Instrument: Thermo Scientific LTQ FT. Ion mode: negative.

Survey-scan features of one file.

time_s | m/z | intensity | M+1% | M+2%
1775 | 1402.083 | 1.1e5 | - | -
1776 | 679.797 | 1.8e6 | 65 | -
1776 | 766.780 | 1.3e5 | 78 | -
1776 | 433.114 | 6.8e4 | - | -
1776 | 674.784 | 6.6e4 | 60 | -
1776 | 471.187 | 5.7e4 | - | -
1778 | 533.187 | 1.7e5 | 24 | -
1778 | 873.856 | 9.0e4 | 98 | -
1778 | 656.795 | 8.2e4 | - | -
1778 | 824.866 | 7.0e4 | 98 | -
1782 | 1292.594 | 7.1e4 | - | -
1782 | 1459.661 | 5.3e4 | 111 | -
1788 | 1291.587 | 8.1e4 | - | -
1789 | 1314.591 | 7.1e6 | 77 | 26
1789 | 1315.095 | 2.4e6 | 223 | -
1789 | 1317.604 | 5.3e5 | 22 | 7
1791 | 1268.588 | 1.9e5 | 65 | 30
1792 | 1348.590 | 2.1e5 | 128 | -
1792 | 1402.579 | 1.6e5 | - | -
1792 | 1403.081 | 1.2e5 | 42 | -
1792 | 1488.564 | 9.8e4 | 85 | 101
1792 | 1401.579 | 9.1e4 | - | -
1792 | 1292.090 | 8.8e4 | 63 | -
1792 | 1309.580 | 5.6e4 | 117 | -
1794 | 1311.584 | 4.5e4 | - | -
1795 | 766.779 | 1.2e5 | 77 | 27
1795 | 713.792 | 1.0e5 | 71 | -
1795 | 674.784 | 6.0e4 | 64 | -
1796 | 768.281 | 7.1e4 | 23 | -
1796 | 1304.564 | 6.3e4 | - | -
1806 | 597.184 | 5.2e4 | 28 | -
1812 | 1328.581 | 6.8e4 | 59 | 31
1812 | 686.789 | 5.7e4 | 73 | -
1814 | 1284.587 | 8.9e4 | 63 | 24
1820 | 1112.554 | 6.7e4 | 53 | 18
1822 | 431.099 | 1.3e5 | 22 | -
1822 | 1168.545 | 5.6e4 | 58 | 24
1824 | 1152.550 | 1.3e5 | 59 | 21
1837 | 549.162 | 6.6e4 | 26 | -
1840 | 463.089 | 4.9e5 | 22 | 3
1840 | 1094.541 | 4.4e5 | 58 | 19
1840 | 1162.532 | 5.7e4 | 64 | 25
1840 | 577.083 | 5.2e4 | 25 | -
1855 | 515.121 | 5.7e4 | - | -
1857 | 1342.638 | 4.6e4 | 72 | 29
1860 | 1094.541 | 4.3e5 | 58 | 20
1860 | 1162.534 | 9.8e4 | 56 | 17
1860 | 773.197 | 7.0e4 | 38 | 10
1866 | 711.247 | 5.4e4 | 35 | 6
1872 | 619.132 | 8.5e4 | 29 | 7
1872 | 949.470 | 4.6e4 | 40 | 15
1877 | 1110.540 | 2.2e5 | 55 | 21
1882 | 707.146 | 4.5e5 | 30 | 8
1882 | 629.130 | 2.2e5 | - | -
1882 | 942.266 | 9.4e4 | 53 | -
1882 | 662.144 | 8.1e4 | - | -
1882 | 683.185 | 5.8e4 | - | -
1882 | 723.110 | 4.6e4 | 26 | -
1884 | 813.123 | 3.3e5 | 42 | 62
1884 | 673.079 | 5.2e4 | 35 | 106
1884 | 285.041 | 4.7e4 | - | -
1886 | 593.151 | 1.4e7 | 31 | 7
1886 | 1187.313 | 1.9e6 | 69 | 21
1886 | 890.234 | 1.4e6 | 90 | -
1886 | 639.158 | 1.3e6 | 29 | 8
1886 | 1187.816 | 7.7e5 | 169 | -
1886 | 901.225 | 1.1e5 | 98 | -
1886 | 1198.306 | 8.5e4 | 124 | -
1886 | 587.345 | 5.2e4 | - | -
1886 | 1484.885 | 5.2e4 | 96 | -
1886 | 284.033 | 4.9e4 | 22 | -
1887 | 1209.298 | 8.6e4 | 56 | 22
1887 | 924.228 | 6.4e4 | 92 | -
1887 | 630.133 | 6.2e4 | - | -
1889 | 661.140 | 2.6e5 | - | -
1889 | 816.124 | 8.1e4 | - | -
1889 | 631.126 | 7.0e4 | 29 | -
1889 | 701.081 | 4.9e4 | - | -
1896 | 711.246 | 1.2e5 | 35 | 6
1903 | 773.196 | 7.5e4 | 38 | 8
1903 | 1284.593 | 5.5e4 | 61 | 26
1909 | 515.120 | 3.7e5 | 26 | 4
1909 | 623.163 | 1.9e5 | 27 | 7
1909 | 669.169 | 1.0e5 | 28 | 7
1911 | 1124.518 | 9.1e4 | 54 | 20
1912 | 415.198 | 5.9e4 | 20 | -
1917 | 683.184 | 3.1e5 | 33 | 8
1921 | 673.273 | 1.3e5 | 35 | 9
1921 | 503.120 | 9.4e4 | 24 | -
1926 | 881.276 | 9.4e4 | 40 | 11
1929 | 1150.536 | 8.9e4 | 57 | -
1931 | 595.168 | 6.0e5 | 28 | 6
1931 | 641.175 | 8.6e4 | 28 | 6
1932 | 1094.545 | 1.3e5 | 55 | 23
1932 | 709.162 | 6.3e4 | 29 | 9
1934 | 947.248 | 9.4e5 | 46 | 15
1934 | 1061.245 | 6.5e4 | 47 | 15
1941 | 1182.561 | 5.6e4 | 54 | 21
1943 | 1152.550 | 4.8e4 | 57 | 25
1948 | 693.280 | 6.0e4 | 32 | 11
